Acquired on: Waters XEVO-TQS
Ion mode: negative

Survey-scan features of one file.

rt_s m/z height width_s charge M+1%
345 232.711 1.5e6 40 - -
345 478.659 1.3e6 58 - -
345 283.606 1.3e6 34 - -
345 194.684 1.2e6 18 - -
345 124.131 1.2e6 37 - -
345 227.270 9.1e5 37 - -
348 283.670 1.5e6 21 - -
348 154.990 1.4e6 24 - -
348 93.016 1.1e6 18 - -
348 125.604 1.0e6 55 - -
350 118.753 1.5e6 47 - -
350 292.825 1.5e6 29 - -
350 256.334 1.3e6 66 - -
350 255.822 1.1e6 24 - -
353 499.015 1.6e6 58 - -
353 194.876 1.5e6 32 - -
353 233.160 1.3e6 16 - -
353 89.110 1.1e6 69 - -
353 232.903 9.9e5 18 - -
353 227.078 9.0e5 16 - -
353 155.118 7.7e5 16 - -
356 264.849 1.7e6 26 - -
356 265.105 1.3e6 21 - -
356 173.300 1.2e6 16 - -
356 201.278 1.1e6 69 - -
356 127.717 9.1e5 32 - -
358 125.668 1.4e6 24 - -
358 127.781 1.3e6 11 - -
358 134.631 1.2e6 21 - -
358 255.694 1.1e6 26 - -
358 124.195 1.1e6 26 - -
358 211.137 1.0e6 16 - -
358 214.978 9.7e5 11 - -
361 124.003 1.6e6 50 - -
361 233.031 1.4e6 40 - -
361 93.144 1.4e6 69 - -
361 147.051 1.3e6 40 - -
361 155.246 1.2e6 21 - -
361 154.734 7.3e5 29 - -
361 140.457 6.7e5 16 - -
364 451.198 1.5e6 92 - -
364 212.865 1.5e6 34 - -
364 116.448 1.3e6 26 - -
364 135.911 1.2e6 18 - -
364 248.652 1.2e6 16 - -
364 298.842 9.1e5 21 - -
364 214.914 8.8e5 29 - -
366 478.595 1.3e6 45 - -
366 498.887 1.2e6 18 - -
366 160.944 9.2e5 24 - -
366 135.719 9.0e5 21 - -
366 200.509 8.8e5 21 - -
366 165.938 8.3e5 26 - -
369 147.115 1.4e6 29 - -
369 158.703 1.2e6 26 - -
369 264.593 9.0e5 21 - -
369 123.619 8.5e5 21 - -
372 137.128 1.7e6 32 - -
372 255.950 1.5e6 103 - -
372 267.089 1.1e6 24 - -
372 690.979 9.6e5 26 - -
372 498.695 9.5e5 21 - -
372 201.214 7.1e5 13 - -
374 137.256 1.5e6 105 - -
374 128.101 1.2e6 21 - -
374 121.314 1.0e6 34 - -
374 200.829 8.5e5 29 - -
377 156.975 9.7e5 37 - -
377 293.209 7.4e5 29 - -
379 201.022 1.6e6 66 - -
379 451.262 1.6e6 21 - -
379 256.078 1.4e6 16 - -
379 88.790 1.3e6 11 - -
379 283.926 1.3e6 21 - -
379 214.850 9.8e5 40 - -
382 141.353 1.7e6 71 - -
382 123.683 1.5e6 97 - -
382 146.859 1.4e6 37 - -
382 168.755 1.4e6 11 - -
382 140.457 9.7e5 11 - -
385 208.960 1.5e6 34 - -
385 172.404 9.4e5 29 - -
385 195.068 8.4e5 13 - -
385 184.696 7.9e5 16 - -
387 120.674 1.7e6 32 - -
387 255.630 1.4e6 132 - -
387 292.633 1.4e6 37 - -
387 340.901 1.3e6 32 - -
387 119.265 9.1e5 29 - -
390 156.911 1.7e6 42 - -
390 478.019 1.7e6 32 - -
390 137.000 1.7e6 45 - -
390 477.827 1.7e6 18 - -
390 159.024 1.6e6 18 - -
390 264.657 1.5e6 11 - -
390 124.131 1.3e6 47 - -
390 172.468 1.3e6 45 - -
390 125.860 8.0e5 29 - -
393 61.451 1.4e6 32 - -
393 128.037 1.2e6 29 - -
